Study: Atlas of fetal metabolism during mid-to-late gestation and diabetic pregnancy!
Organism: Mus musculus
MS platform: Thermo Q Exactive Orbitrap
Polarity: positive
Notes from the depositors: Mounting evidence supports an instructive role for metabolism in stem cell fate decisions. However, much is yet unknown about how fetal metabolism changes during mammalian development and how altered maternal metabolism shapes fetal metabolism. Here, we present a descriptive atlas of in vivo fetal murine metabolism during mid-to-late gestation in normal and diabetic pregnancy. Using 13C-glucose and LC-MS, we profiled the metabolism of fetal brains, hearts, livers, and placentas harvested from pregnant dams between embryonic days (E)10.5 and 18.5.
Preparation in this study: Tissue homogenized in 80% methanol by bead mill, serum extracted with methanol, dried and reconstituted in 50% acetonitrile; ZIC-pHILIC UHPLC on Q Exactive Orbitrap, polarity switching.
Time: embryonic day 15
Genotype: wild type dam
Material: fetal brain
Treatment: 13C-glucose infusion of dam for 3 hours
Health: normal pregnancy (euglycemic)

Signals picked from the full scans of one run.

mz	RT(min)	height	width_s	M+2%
890.123	8.64	6.5e4	16	-
175.082	8.64	3.1e4	16	-
382.133	8.64	2.8e4	25	-
148.033	8.64	2.4e4	22	-
272.087	8.64	2.3e4	16	-
450.003	8.64	1.8e4	13	-
116.107	8.64	1.5e4	13	-
290.268	8.64	1.4e4	25	-
235.168	8.64	1.3e4	19	-
710.072	8.69	1.5e5	22	-
142.020	8.69	1.4e5	13	-
142.044	8.69	1.3e5	16	-
142.071	8.69	1.3e5	19	-
635.098	8.69	1.2e5	16	-
141.980	8.69	9.8e4	25	-
220.003	8.69	9.5e4	34	-
143.023	8.69	8.4e4	22	-
144.982	8.69	8.1e4	514	-
212.177	8.69	7.6e4	94	-
851.091	8.69	7.6e4	19	-
142.033	8.69	6.8e4	19	-
469.104	8.69	6.4e4	19	-
212.108	8.69	5.7e4	28	-
156.128	8.69	5.5e4	25	-
776.116	8.69	5.2e4	13	-
156.023	8.69	4.4e4	44	-
142.049	8.69	4.3e4	25	-
142.015	8.69	3.8e4	25	-
142.011	8.69	3.2e4	12	-
382.066	8.69	3.2e4	16	-
156.085	8.69	3.1e4	43	-
670.599	8.69	3.0e4	12	-
523.085	8.69	2.2e4	12	-
732.049	8.69	1.8e4	12	-
335.102	8.69	1.6e4	19	-
121.069	8.69	1.5e4	16	-
280.161	8.69	1.4e4	25	-
664.109	8.69	1.3e4	22	-
847.119	8.74	1.0e5	16	-
319.160	8.74	8.6e4	16	-
156.070	8.74	6.9e4	37	-
205.022	8.74	2.5e4	16	-
312.130	8.74	2.2e4	19	-
315.184	8.74	1.9e4	16	-
220.999	8.74	1.5e4	19	-
186.123	8.74	1.4e4	28	-
284.041	8.74	1.3e4	16	-
446.045	8.80	1.4e5	19	-
157.073	8.80	1.1e5	43	-
221.076	8.80	8.1e4	28	-
367.163	8.80	7.6e4	22	-
141.982	8.80	7.2e4	21	-
587.065	8.80	6.6e4	16	-
494.131	8.80	6.5e4	19	-
343.011	8.80	5.8e4	22	-
466.019	8.80	5.2e4	16	-
142.004	8.80	5.0e4	19	-
728.081	8.80	4.7e4	16	-
717.091	8.80	4.6e4	12	-
146.165	8.80	4.3e4	19	-
304.160	8.80	3.7e4	28	-
607.038	8.80	3.6e4	16	-
576.071	8.80	3.6e4	12	-
142.037	8.80	3.5e4	25	-
290.144	8.80	3.1e4	12	-
179.982	8.80	3.0e4	34	-
305.108	8.80	2.5e4	18	-
245.089	8.80	2.4e4	19	-
246.048	8.80	2.4e4	16	-
262.025	8.80	2.2e4	16	-
431.089	8.80	2.1e4	16	-
297.095	8.80	1.7e4	16	-
278.097	8.80	1.3e4	12	-
276.154	8.85	1.9e5	21	-
156.083	8.85	7.9e4	59	-
250.050	8.85	7.2e4	31	-
232.140	8.85	3.6e4	18	-
327.007	8.85	3.6e4	129	-
449.108	8.85	3.2e4	31	-
349.053	8.85	3.1e4	18	-
446.031	8.85	2.7e4	12	-
156.050	8.85	2.7e4	47	-
277.095	8.85	2.7e4	34	-
171.087	8.85	2.5e4	37	-
409.120	8.85	2.3e4	12	-
663.058	8.90	7.8e4	12	-
156.056	8.90	6.5e4	56	-
156.025	8.90	5.9e4	37	-
468.120	8.90	5.5e4	15	-
247.139	8.90	5.1e4	18	-
262.138	8.90	3.8e4	18	-
233.149	8.90	3.6e4	12	-
219.133	8.90	2.5e4	21	-
156.089	8.90	2.5e4	34	-
82.052	8.90	2.2e4	43	-
335.072	8.95	1.1e5	21	-
205.034	8.95	5.7e4	31	-
212.071	8.95	4.6e4	21	-
522.039	8.95	3.6e4	12	-
476.091	8.95	3.5e4	12	-
465.077	8.95	2.5e4	15	-
279.100	8.95	1.3e4	21	-
233.112	9.00	7.3e4	18	-
248.087	9.00	6.1e4	21	-
158.081	9.00	5.7e4	135	-
156.099	9.00	5.7e4	46	-
543.073	9.00	5.3e4	18	-
422.977	9.00	5.1e4	12	-
270.063	9.00	4.9e4	15	-
88.112	9.00	4.5e4	21	-
729.103	9.00	3.9e4	12	-
186.160	9.00	3.8e4	24	-
549.509	9.00	3.4e4	37	-
706.653	9.00	2.8e4	53	-
209.059	9.00	2.5e4	37	-
380.157	9.00	2.4e4	34	-
530.149	9.00	2.1e4	12	-
329.155	9.00	2.0e4	12	-
214.014	9.00	1.9e4	37	-
158.096	9.00	1.5e4	34	-
157.122	9.00	1.4e4	21	-
150.076	9.00	1.2e4	15	-
588.085	9.05	1.8e5	15	-
389.130	9.05	1.8e5	22	-
149.063	9.05	1.7e5	25	-
402.054	9.05	1.7e5	18	19
205.081	9.05	1.5e5	18	-
150.067	9.05	1.4e5	28	-
705.937	9.05	8.1e4	28	-
706.224	9.05	7.7e4	50	-
156.070	9.05	6.2e4	50	-
212.115	9.05	6.2e4	24	-
106.050	9.05	5.1e4	28	-
299.969	9.05	4.6e4	22	-
686.061	9.05	3.9e4	15	-
379.935	9.05	3.8e4	12	-
125.071	9.05	3.8e4	330	-
203.022	9.05	3.8e4	18	-
330.073	9.05	3.3e4	37	-
190.049	9.05	3.2e4	405	-
405.064	9.05	3.2e4	15	-
74.060	9.05	3.1e4	190	-
112.051	9.05	2.9e4	25	-
271.104	9.05	2.2e4	31	-
210.060	9.05	1.9e4	28	-
618.698	9.05	1.7e4	44	-
348.999	9.05	1.5e4	18	-
618.072	9.10	1.9e5	34	-
279.046	9.10	1.6e5	15	-
212.129	9.10	1.3e5	85	-
134.044	9.10	1.0e5	25	-
133.060	9.10	9.5e4	31	-
184.043	9.10	5.8e4	28	-
285.120	9.10	4.6e4	18	-
137.014	9.10	4.5e4	15	-
562.153	9.10	4.0e4	18	-
122.081	9.10	3.7e4	277	-
469.048	9.10	3.5e4	22	-
457.924	9.10	3.4e4	18	-
545.042	9.10	3.4e4	13	-
386.145	9.10	3.4e4	15	-
256.927	9.10	3.3e4	19	-
261.984	9.10	3.1e4	18	-
823.593	9.10	2.8e4	31	-
285.092	9.10	2.8e4	28	-
496.969	9.10	2.7e4	22	-
179.048	9.10	2.6e4	34	-
424.037	9.10	2.2e4	47	-
76.021	9.10	1.7e4	18	-
276.073	9.10	1.7e4	15	-
346.040	9.10	1.7e4	21	-
164.055	9.10	1.7e4	12	-
138.055	9.10	1.5e4	25	-
225.015	9.10	1.5e4	19	-
278.062	9.15	1.7e5	25	-
198.076	9.15	1.0e5	19	-
212.175	9.15	6.3e4	41	-
215.102	9.15	5.3e4	25	-
212.108	9.15	5.2e4	56	-
228.122	9.15	5.1e4	89	-
203.042	9.15	4.7e4	15	-
152.070	9.15	4.3e4	19	-
333.085	9.15	4.2e4	31	-
279.685	9.15	4.0e4	28	-
184.138	9.15	3.7e4	19	-
176.961	9.15	3.5e4	28	-
249.046	9.15	3.4e4	22	-
261.120	9.15	3.3e4	50	-
414.882	9.15	3.3e4	22	-
705.795	9.15	3.1e4	21	-
109.076	9.15	2.8e4	25	-
408.074	9.15	2.7e4	18	-
435.075	9.15	2.5e4	12	-
549.398	9.15	2.4e4	34	-
287.032	9.15	2.4e4	12	-
235.079	9.15	2.3e4	50	-
394.090	9.15	2.3e4	16	-
308.150	9.15	2.3e4	21	-
220.057	9.15	2.2e4	16	-
301.069	9.15	2.2e4	28	-
304.059	9.15	2.1e4	15	-
166.086	9.15	2.1e4	78	-
308.033	9.15	2.0e4	34	-
512.946	9.15	1.9e4	16	-
247.039	9.15	1.8e4	22	-
481.078	9.15	1.8e4	19	-
336.893	9.15	1.7e4	16	-
116.011	9.15	1.5e4	12	-
282.076	9.15	1.5e4	13	-
617.946	9.20	1.9e5	44	-
126.102	9.20	1.9e5	28	-
243.026	9.20	1.7e5	25	22
283.018	9.20	1.7e5	22	20
618.197	9.20	1.6e5	44	-
617.821	9.20	1.4e5	50	-
282.099	9.20	8.1e4	31	-
264.046	9.20	7.7e4	22	-
227.222	9.20	6.1e4	34	-
432.065	9.20	6.0e4	19	-
267.056	9.20	5.8e4	22	-
706.367	9.20	5.5e4	44	-
310.111	9.20	4.6e4	19	-
246.035	9.20	4.4e4	22	-
398.992	9.20	3.8e4	25	-
281.072	9.20	3.7e4	25	-
280.069	9.20	3.3e4	25	-
286.028	9.20	3.3e4	19	-
290.063	9.20	3.0e4	19	-
176.091	9.20	3.0e4	50	-
433.068	9.20	3.0e4	16	-
289.038	9.20	2.7e4	19	-
265.050	9.20	2.6e4	16	-
293.053	9.20	2.3e4	16	-
434.072	9.20	2.3e4	12	-
484.114	9.20	2.2e4	16	-
84.044	9.20	1.3e4	25	-
117.074	9.20	1.1e4	28	-
273.036	9.26	1.9e5	19	-
313.028	9.26	9.6e4	19	-
274.039	9.26	9.4e4	19	-
219.005	9.26	9.3e4	19	-
275.043	9.26	7.8e4	19	-
308.074	9.26	7.7e4	19	-
276.046	9.26	6.8e4	19	-
291.046	9.26	5.4e4	19	-
237.015	9.26	4.9e4	22	-
314.031	9.26	4.7e4	19	-
220.008	9.26	4.1e4	16	-
171.005	9.26	4.0e4	19	-
277.049	9.26	4.0e4	19	-
309.076	9.26	3.5e4	16	-
316.039	9.26	3.4e4	13	-
315.035	9.26	3.4e4	19	-
347.166	9.26	3.3e4	19	-
222.014	9.26	3.1e4	16	-
221.011	9.26	3.0e4	16	-
292.050	9.26	2.7e4	13	-
316.132	9.26	2.6e4	13	-
238.018	9.26	2.5e4	16	-
213.047	9.26	2.3e4	13	-
311.082	9.26	2.0e4	16	-
549.620	9.26	2.0e4	16	-
294.056	9.26	1.8e4	13	-
278.909	9.26	1.6e4	22	-
89.071	9.26	1.5e4	59	-
139.050	9.26	1.4e4	377	-
104.059	9.26	1.1e4	37	-
231.010	9.31	1.0e5	25	-
706.080	9.31	8.1e4	37	-
303.046	9.31	6.0e4	22	27
321.057	9.31	3.0e4	19	-
332.052	9.31	2.4e4	25	-
246.984	9.31	1.8e4	16	-
301.015	9.31	1.8e4	28	-
500.021	9.31	1.7e4	13	-
250.037	9.31	1.5e4	13	-
617.696	9.36	5.5e4	28	-
226.055	9.36	5.1e4	44	-
618.573	9.36	3.3e4	47	-
240.924	9.36	2.7e4	22	-
346.123	9.36	2.6e4	25	-
323.010	9.36	1.5e4	13	-
183.101	9.36	1.3e4	335	-
99.055	9.36	1.1e4	19	-
587.096	9.42	1.3e5	16	28
590.107	9.42	8.8e4	16	-
589.042	9.42	8.4e4	13	-
309.164	9.42	6.4e4	38	-
428.077	9.42	3.9e4	16	-
205.118	9.42	3.5e4	22	-
142.948	9.42	3.4e4	25	-
319.160	9.42	3.4e4	16	-
596.059	9.42	3.0e4	22	-
198.027	9.42	2.8e4	13	-
567.060	9.42	2.5e4	13	-
337.170	9.47	7.9e4	19	-
343.191	9.47	3.9e4	19	-
366.095	9.47	3.3e4	16	-
289.113	9.47	3.1e4	47	-
212.120	9.47	3.0e4	29	-
315.184	9.47	2.7e4	25	-
446.185	9.47	1.4e4	16	-
295.149	9.47	1.4e4	16	-
394.188	9.47	1.4e4	122	-
212.105	9.52	1.4e5	85	-
260.052	9.52	7.5e4	22	-
649.019	9.52	4.6e4	25	-
706.509	9.52	4.3e4	56	-
725.923	9.52	4.2e4	28	-
605.977	9.52	3.8e4	25	-
710.032	9.52	3.1e4	13	-
338.340	9.52	2.5e4	45	-
246.133	9.52	2.4e4	136	-
318.176	9.52	1.9e4	13	-
684.253	9.52	1.5e4	22	-
681.352	9.52	1.3e4	16	-
364.064	9.58	1.6e5	19	-
627.946	9.58	1.3e5	32	-
327.595	9.58	9.4e4	16	-
180.044	9.58	6.6e4	41	-
212.074	9.58	6.0e4	25	-
828.755	9.58	4.0e4	32	-
538.082	9.58	3.4e4	19	-
508.032	9.58	2.8e4	16	-
513.018	9.58	2.3e4	19	-
280.262	9.58	2.1e4	116	-
78.897	9.58	1.8e4	45	-
680.923	9.58	1.8e4	22	-
212.342	9.58	1.7e4	54	-
434.333	9.58	1.0e4	28	-
546.997	9.63	2.0e5	25	17
212.086	9.63	1.7e5	157	-
348.069	9.63	9.3e4	22	-
177.050	9.63	8.1e4	16	-
97.991	9.63	5.6e4	29	-
212.074	9.63	4.9e4	41	-
212.117	9.63	4.8e4	48	-
589.007	9.63	4.3e4	25	-
274.013	9.63	4.0e4	19	-
178.053	9.63	3.3e4	16	-
545.946	9.63	2.5e4	25	-
681.209	9.63	2.1e4	32	-
214.970	9.63	2.1e4	57	-
244.117	9.63	2.1e4	89	-
912.000	9.63	1.9e4	16	-
468.242	9.63	1.7e4	388	-
157.028	9.63	1.6e4	29	-
136.056	9.63	1.6e4	13	-
590.028	9.63	1.6e4	13	-
126.999	9.63	1.5e4	16	-
117.066	9.63	1.4e4	471	-
567.928	9.63	1.4e4	29	-
236.112	9.63	1.1e4	25	-
709.645	9.68	1.6e5	45	-
621.066	9.68	1.4e5	25	-
319.112	9.68	1.3e5	16	-
710.504	9.68	1.3e5	35	-
827.919	9.68	1.2e5	55	-
136.061	9.68	1.2e5	112	-
264.046	9.68	7.1e4	19	-
586.974	9.68	6.5e4	25	-
244.029	9.68	4.4e4	16	-
993.503	9.68	4.3e4	45	-
993.302	9.68	3.5e4	45	-
993.904	9.68	3.3e4	45	-
176.037	9.68	3.0e4	13	-
207.005	9.68	2.8e4	16	-
196.080	9.68	2.7e4	188	-
78.881	9.68	2.1e4	42	-
417.160	9.68	1.9e4	16	-
590.986	9.68	1.9e4	19	-
994.103	9.68	1.8e4	26	-
771.039	9.68	1.6e4	12	-
78.913	9.68	1.4e4	13	-
202.143	9.68	1.3e4	109	-
284.294	9.68	1.2e4	160	-
330.201	9.68	1.2e4	19	-
226.107	9.68	1.2e4	129	-
95.061	9.68	1.1e4	25	-
225.015	9.73	1.6e5	19	22
621.817	9.73	1.5e5	35	-
828.086	9.73	1.3e5	48	-
281.072	9.73	1.2e5	19	-
212.058	9.73	1.2e5	29	-
284.082	9.73	1.1e5	19	-
828.421	9.73	9.4e4	42	-
768.030	9.73	6.4e4	16	-
621.943	9.73	6.3e4	35	-
267.056	9.73	5.5e4	19	-
383.216	9.73	5.0e4	236	-
462.192	9.73	4.4e4	19	-
282.076	9.73	4.2e4	19	-
257.148	9.73	4.1e4	286	-
750.067	9.73	4.0e4	22	-
228.025	9.73	3.8e4	16	-
993.704	9.73	3.7e4	51	-
790.001	9.73	3.1e4	16	-
380.190	9.73	3.0e4	351	-
231.035	9.73	2.9e4	12	-
245.032	9.73	2.8e4	16	-
